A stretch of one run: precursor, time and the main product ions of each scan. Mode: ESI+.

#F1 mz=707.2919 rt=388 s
175.1295  10
179.0426  10
186.0824  11
222.0089  9
272.8792  12
311.2503  7
326.3027  7
337.1094  12
354.8586  6
365.1370  100
366.1450  6
366.8414  9
368.2568  10
373.1826  6
383.1440  7
409.0558  14
428.8788  7
437.1895  6
437.3021  12
443.0151  13
468.8944  9
503.3307  6
512.1699  6
512.7830  7
590.0864  7
601.1581  7
611.1462  9
705.6138  7

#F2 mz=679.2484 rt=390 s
337.1040  48
338.1102  13
365.1350  100
366.1401  24
367.1411  4

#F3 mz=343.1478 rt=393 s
105.0323  21
118.9166  3
149.0517  5
163.0750  100
164.0789  12

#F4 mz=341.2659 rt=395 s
77.0375  7
105.0317  22
135.1118  3
163.0760  100
164.0811  4
208.1347  3
294.8901  4
295.9488  4
338.1060  6
339.1169  18
341.2668  22

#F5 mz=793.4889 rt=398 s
81.0312  6
88.0512  7
164.9290  13
179.0811  8
190.8845  9
229.1912  7
269.9072  6
322.8471  10
335.2395  8
337.1005  9
337.1491  6
351.0104  6
355.8216  9
365.1294  10
374.8987  6
382.8578  9
390.8374  6
478.9660  6
649.8151  8
679.0972  6
694.6785  8
701.4755  10
730.9215  13
733.9536  8
750.5380  6
789.5478  12
791.5236  9
793.4965  100

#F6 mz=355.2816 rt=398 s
93.0641  5
117.0702  9
174.9556  5
175.0289  6
209.1086  12
256.8934  6
292.9069  8
293.2475  11
308.8749  8
331.2933  8
332.2767  8
332.3080  16
339.3260  6
339.3474  6
355.2850  100

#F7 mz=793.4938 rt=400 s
88.0456  11
194.9741  12
254.8816  5
256.1285  4
280.2992  4
363.2842  4
382.8808  4
448.8235  5
451.0553  4
479.0764  6
489.8965  4
572.5871  5
594.7407  4
619.1017  4
641.2432  6
643.8155  4
707.4277  5
710.9577  5
715.9420  5
747.4796  7
747.5098  7
748.4672  8
749.5054  5
751.9541  6
789.5325  8
790.5361  9
790.5892  6
793.4943  100

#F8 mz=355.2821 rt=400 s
125.0951  6
131.0885  5
136.9305  10
254.9537  5
292.9042  4
331.3011  5
353.2251  7
355.2832  100

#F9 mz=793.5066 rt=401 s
87.0418  5
131.0850  7
133.0869  7
139.1108  6
151.0127  7
212.8943  6
228.1303  7
278.2316  7
337.1072  6
350.3941  8
401.0058  7
427.8208  6
456.8440  6
484.7943  7
485.3297  8
536.5008  10
573.3622  7
595.9863  7
689.4467  9
696.6472  7
735.7365  6
747.4633  12
748.4789  8
755.2776  9
773.5770  7
789.5472  6
789.9200  7
793.5033  100

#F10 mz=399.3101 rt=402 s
186.9132  5
217.0539  5
255.2270  9
269.2033  5
275.2349  5
279.0818  5
303.0175  5
311.2928  5
338.1062  5
370.1628  5
374.1887  5
381.3091  9
397.3255  6
399.3115  100

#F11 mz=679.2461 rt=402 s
184.0744  4
337.1043  32
338.1072  20
365.1360  100
366.1365  26
367.1357  4
675.5341  4
677.4123  8

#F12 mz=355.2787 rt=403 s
117.0738  6
197.0070  4
217.9923  4
274.8933  4
303.2807  7
313.2932  12
314.3073  4
314.8993  6
315.0524  3
315.2976  4
331.3105  10
331.9258  3
336.3035  3
337.3079  3
355.2805  100

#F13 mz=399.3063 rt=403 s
84.9097  5
128.1052  5
161.1368  6
163.0766  7
164.9278  6
199.0650  5
272.8757  7
311.2985  5
338.1110  6
342.1183  6
343.1577  5
373.1909  5
373.2876  9
379.3079  10
381.2160  5
399.3106  100

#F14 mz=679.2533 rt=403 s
184.0662  4
337.0506  3
337.1030  63
338.1030  11
339.1310  4
365.1355  100
366.1365  23
367.1414  6
578.9886  3

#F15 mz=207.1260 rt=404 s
105.0341  6
124.0891  17
125.0905  8
148.0863  37
149.0176  7
149.0979  5
165.1127  68
166.0917  8
166.1138  12
207.1238  100

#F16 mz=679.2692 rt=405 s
243.1018  4
286.2458  3
337.1042  59
338.1065  6
365.1339  100
366.1372  26
675.5368  4

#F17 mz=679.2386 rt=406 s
337.1035  33
338.1029  8
365.1363  100
366.1375  21
367.1348  3
677.3614  3
677.3997  4
677.4339  4

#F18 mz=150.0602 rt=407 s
95.0465  18
105.0322  100

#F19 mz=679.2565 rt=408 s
184.0752  4
243.1034  5
337.0666  6
337.1038  68
338.1050  14
365.1349  100
366.1398  19
367.1374  3

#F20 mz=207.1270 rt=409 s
105.0366  10
124.0859  4
125.0705  5
148.0887  11
150.0626  6
163.1284  5
165.0924  8
165.1132  32
166.0768  5
166.0927  6
166.1161  6
178.9991  3
180.0640  6
207.1231  100

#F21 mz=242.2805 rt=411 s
81.0420  3
85.0998  13
128.9719  3
142.9452  7
172.9074  3
183.1370  3
192.9089  4
242.2820  100

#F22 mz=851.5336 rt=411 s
87.0414  9
148.0112  7
155.0065  10
163.0800  9
203.1319  10
248.9167  7
262.9068  7
286.9788  7
337.9571  7
340.9086  8
412.9365  7
434.9949  9
480.0753  8
482.0872  8
503.1527  7
521.0066  10
605.8550  9
672.6471  7
747.4940  17
806.5632  12
807.5416  16
807.9255  9
808.0065  55
833.2352  10
847.5638  17
849.4606  7
849.6379  8
851.5326  100

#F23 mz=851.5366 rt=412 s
87.0429  6
94.9790  3
127.0371  3
163.1109  3
184.0763  3
203.1263  3
245.9379  4
262.1326  3
285.1222  3
337.1125  4
359.9081  3
404.8479  3
535.1470  3
589.4755  4
606.9926  3
609.1772  3
619.9862  3
647.4855  3
648.5751  3
754.4091  3
793.0089  3
805.5372  8
806.5211  4
807.9937  13
809.0140  4
811.0117  4
848.5794  4
851.5339  100

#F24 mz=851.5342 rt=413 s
87.0414  6
99.0793  5
120.0771  4
136.9299  4
142.0258  4
183.0639  4
238.1522  4
278.2131  4
313.2766  4
328.9650  4
359.9492  4
387.2189  4
401.8128  4
412.8312  4
429.2780  4
577.6404  7
589.4689  6
653.9788  4
747.4916  9
755.2025  4
780.0325  4
805.5140  10
806.5209  11
807.9998  26
833.5799  4
847.5700  6
848.5598  7
851.5344  100

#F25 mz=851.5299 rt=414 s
153.0388  4
175.9854  5
184.0731  6
228.8961  4
232.9795  5
245.9362  5
263.0203  4
274.8951  4
319.9356  5
407.8404  4
457.9936  5
466.3230  5
538.3136  5
563.9601  4
689.4330  5
751.0322  4
760.9407  4
805.5204  16
806.5312  6
808.0106  17
809.0020  4
809.0805  4
824.5431  4
848.0744  6
848.5790  6
849.0829  4
849.5158  4
851.5341  100

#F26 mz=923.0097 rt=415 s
175.9878  4
229.9243  4
236.9606  5
238.9498  5
245.9360  4
247.9316  14
250.9115  6
319.9331  9
321.9272  16
341.9329  4
342.9205  4
431.9513  6
433.9403  4
451.9512  4
453.9554  7
523.9590  5
543.9608  5
545.9583  8
563.9595  6
565.9565  19
655.9688  5
657.9687  5
675.9774  5
677.9760  30
678.9721  9
789.9902  60
790.9975  4
923.0123  100

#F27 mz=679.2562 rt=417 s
337.1042  58
338.1080  11
365.0580  4
365.1350  100
366.1400  28
367.1426  7
539.5363  3
677.4063  4

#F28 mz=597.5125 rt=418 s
81.0678  9
115.0848  39
116.0702  15
117.0606  7
145.0699  12
151.1510  8
157.1253  8
159.0811  10
163.0810  12
164.9232  16
248.2345  11
311.3187  7
337.1017  21
338.2619  7
356.2959  7
358.3216  11
364.9750  7
374.2922  7
381.1870  7
404.8420  7
496.0218  8
499.0586  9
499.2950  8
523.7288  11
579.5223  10
594.6257  14
594.7755  10
597.5164  100

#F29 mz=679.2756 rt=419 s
135.1252  3
337.0335  5
337.1028  57
338.1044  17
365.1370  100
366.1384  24
367.1296  5
367.1572  3
677.4166  5

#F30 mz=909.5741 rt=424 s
115.0872  5
207.0001  4
267.1349  4
316.8615  4
319.8661  6
322.8689  4
332.8623  5
337.1133  4
380.8147  4
398.8422  6
486.1029  4
518.7096  4
522.7615  4
564.4943  4
581.8925  4
590.5339  4
601.4514  4
690.7720  4
691.0701  4
715.5131  4
747.4803  4
863.5310  6
864.5690  6
870.9996  4
905.6523  5
906.6397  6
907.6570  6
909.5738  100

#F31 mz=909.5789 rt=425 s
87.0424  5
90.9716  5
203.1264  4
337.1006  5
344.9291  4
358.8030  4
365.1430  5
401.2181  3
451.0452  4
461.7571  3
470.0438  4
495.3241  4
518.3037  4
560.8345  5
578.4761  3
596.0678  4
748.4439  4
748.4995  5
810.9293  3
816.0319  5
817.5496  6
822.5412  4
863.5695  10
864.5850  9
865.5726  5
905.6254  6
905.7384  5
909.5792  100

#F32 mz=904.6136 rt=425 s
87.0463  25
88.0431  16
89.0583  19
119.9585  14
203.1323  22
217.0489  17
265.2518  15
266.1090  17
266.8748  16
397.2863  20
457.0635  16
502.9664  16
507.5113  15
511.2079  16
536.7107  14
550.7349  14
601.3847  17
768.8304  16
769.1636  15
805.5217  17
824.6498  14
833.3884  14
863.5576  28
900.5476  18
901.1393  18
901.7733  27
902.4803  18
904.6212  100

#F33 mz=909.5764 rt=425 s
121.1014  4
149.0587  3
176.9931  4
196.9146  3
203.1075  4
203.1284  3
222.9153  3
226.1581  4
264.2651  3
279.0051  4
280.0841  3
346.9858  3
358.8084  3
390.8702  3
486.0984  3
691.4646  3
721.3871  4
808.3259  4
863.5844  6
864.5620  3
893.2305  4
894.2118  4
900.0583  5
905.6215  7
906.6504  4
907.6351  5
907.7092  3
909.5704  100

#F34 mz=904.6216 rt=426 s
83.0729  26
87.0423  94
112.0837  38
138.0504  29
175.0344  27
198.0845  27
217.1062  26
239.0080  26
244.8988  31
256.1241  29
258.0561  26
288.1920  33
377.1544  29
377.1889  26
498.8763  45
573.0611  26
587.3739  36
588.5429  35
591.7188  28
603.5081  27
806.5251  34
807.5186  33
840.0110  25
863.5887  33
900.6270  27
900.6802  34
903.1043  28
904.6305  100

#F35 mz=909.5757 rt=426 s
87.0445  6
164.9296  4
186.9117  7
187.0989  5
233.0806  4
236.1936  5
261.1670  5
337.0939  7
380.0541  5
405.3470  4
415.2263  4
459.2631  4
462.2121  4
526.2971  4
590.9230  5
646.6267  5
660.3204  6
740.6931  4
809.4156  4
824.5437  4
863.5629  27
864.5848  14
865.5689  5
866.5571  5
905.6324  11
906.6373  10
907.6700  7
909.5814  100

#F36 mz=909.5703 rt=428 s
87.0432  5
151.0078  5
203.1240  6
203.9953  5
260.9148  6
261.1777  7
287.0802  5
337.0839  4
341.2922  8
401.1374  6
477.3762  5
499.2978  7
508.0177  5
547.4684  5
553.3206  5
589.6829  7
597.4078  5
610.4248  6
628.8958  6
809.0244  5
862.4186  5
863.5814  15
864.5714  11
905.6284  15
906.6407  5
907.3954  6
907.8030  5
909.5688  100

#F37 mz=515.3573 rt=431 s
119.0492  7
123.0844  9
125.1044  6
160.9087  7
177.1096  6
222.0988  10
256.2644  5
281.1299  4
283.2628  15
288.8614  5
306.8681  5
308.1190  6
365.1321  8
396.7846  5
406.9356  6
448.2329  5
467.3704  4
469.3174  5
469.3479  7
498.7516  6
512.3799  6
512.5073  5
515.3514  100

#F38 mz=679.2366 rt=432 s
184.0785  3
337.1042  54
338.1088  10
365.1354  100
366.1374  26
367.1380  3

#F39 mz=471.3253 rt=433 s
89.0574  6
141.0681  4
186.9154  4
231.1365  4
251.0468  14
262.0649  4
307.1169  6
313.0967  5
322.9557  3
333.1549  4
337.1023  3
340.9699  5
354.1572  3
358.8331  4
364.9984  4
374.8420  3
419.2330  4
423.8342  3
429.3647  5
452.4136  4
468.3852  3
468.5360  8
469.4699  5
471.3275  100

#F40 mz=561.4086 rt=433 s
101.0941  5
118.0898  8
175.1307  4
233.1770  13
234.1628  5
337.0154  5
337.1213  7
365.1382  5
376.1980  9
381.1045  5
408.8081  4
483.7082  4
529.1180  3
543.3889  4
558.5078  5
558.5903  7
559.3137  8
559.3836  100
561.4154  7

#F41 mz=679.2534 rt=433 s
184.0700  5
337.1055  68
338.1119  8
365.1352  100
366.1395  46
367.1441  5
677.4168  5

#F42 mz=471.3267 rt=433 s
136.0753  4
137.0054  3
153.0682  3
164.9332  4
165.0914  3
208.2134  3
239.1345  3
251.0341  3
251.0618  4
307.0859  5
307.1150  6
337.2266  3
338.9758  3
361.9128  3
363.1693  21
368.3680  3
388.8432  4
409.3716  3
419.2260  4
419.2611  4
432.3361  3
468.9977  3
469.3160  6
471.3275  100

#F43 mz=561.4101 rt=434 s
99.0742  9
101.1007  11
117.0914  12
174.1210  7
175.1104  10
230.1201  7
233.1780  12
243.2917  8
278.7387  26
282.2799  10
309.2090  5
320.2166  9
329.7949  9
331.1615  7
352.2536  7
371.1474  7
462.9783  8
465.7243  9
505.1267  7
515.3213  6
538.2026  6
539.0431  7
558.9385  10
559.0308  7
559.2295  7
559.2839  12
559.3829  100
559.5172  10

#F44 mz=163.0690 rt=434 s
105.0305  100

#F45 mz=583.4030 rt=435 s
117.0500  59
150.0628  61
157.1211  51
164.9289  49
173.0183  78
175.1243  80
186.1275  78
192.9211  51
197.1511  73
204.9095  54
215.1376  76
242.2733  56
244.1580  51
244.8894  61
283.2630  51
288.8363  54
302.1992  80
325.2948  78
331.2327  95
337.1024  93
338.1172  46
365.1281  83
430.8073  51
447.2867  59
519.5293  63
535.2593  61
580.4719  100
581.1608  46

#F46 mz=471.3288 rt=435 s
106.0500  5
117.0880  4
141.1582  4
153.8181  7
186.9088  4
251.0443  10
252.8952  6
271.0156  4
292.8672  4
328.8762  5
344.8513  3
372.8117  3
373.1396  6
375.0515  5
387.8212  4
410.8981  4
419.2217  4
424.7957  5
427.3651  3
439.3445  3
454.4419  6
468.4756  4
468.5396  9
469.2853  5
469.3199  5
471.3291  100

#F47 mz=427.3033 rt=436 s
98.9849  5
125.0958  2
127.1075  2
133.0838  2
189.1522  3
215.0464  3
286.2374  3
300.0219  3
311.2836  2
334.0840  3
351.0717  3
353.9991  4
365.1981  3
400.0625  4
410.3856  2
425.2894  3
427.3042  100

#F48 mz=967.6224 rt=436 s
164.9291  11
241.1009  6
261.1043  7
274.0994  8
284.9796  10
300.8168  7
308.3048  10
337.2826  8
338.1015  8
402.9876  10
403.1461  8
403.2677  7
494.0406  7
519.3328  7
582.4073  6
625.4589  8
670.5659  8
707.4748  8
828.4700  7
829.9550  7
880.6834  11
921.5990  17
922.6356  6
923.5925  7
923.6498  6
963.6780  20
964.6500  9
967.6183  100

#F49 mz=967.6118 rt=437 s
87.0231  3
87.0457  4
118.9622  2
142.9491  3
164.9306  3
183.0336  3
253.1385  3
301.2126  2
337.1134  3
338.1121  2
458.2728  2
465.3376  2
496.4314  3
573.3836  4
575.3423  4
850.6696  2
871.2625  2
873.4058  3
873.4796  3
921.6136  7
922.5981  4
954.0741  4
963.6619  6
963.7715  3
964.6704  7
965.0123  2
965.7343  3
967.6188  100

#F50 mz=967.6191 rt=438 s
145.0851  3
164.9225  2
177.1063  2
183.1008  2
197.1252  2
215.0808  4
241.0912  2
284.1594  3
321.0041  2
337.0980  5
340.8805  2
393.2152  3
408.8223  3
480.5304  4
502.5351  2
519.2404  2
586.3943  2
617.6966  4
699.5657  2
768.3943  3
805.5255  3
863.5756  4
875.6140  2
911.9097  2
921.6340  9
963.6596  14
964.6672  7
967.6185  100

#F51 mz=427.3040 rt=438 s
117.0880  8
142.9473  4
331.1472  5
332.1157  7
339.1404  5
366.8362  7
369.1559  5
381.3012  6
397.2385  8
404.9794  4
425.1618  4
425.2813  15
427.3064  100

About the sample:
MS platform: maXis
Sample: run type: blank
Dataset: Danone fermentation study
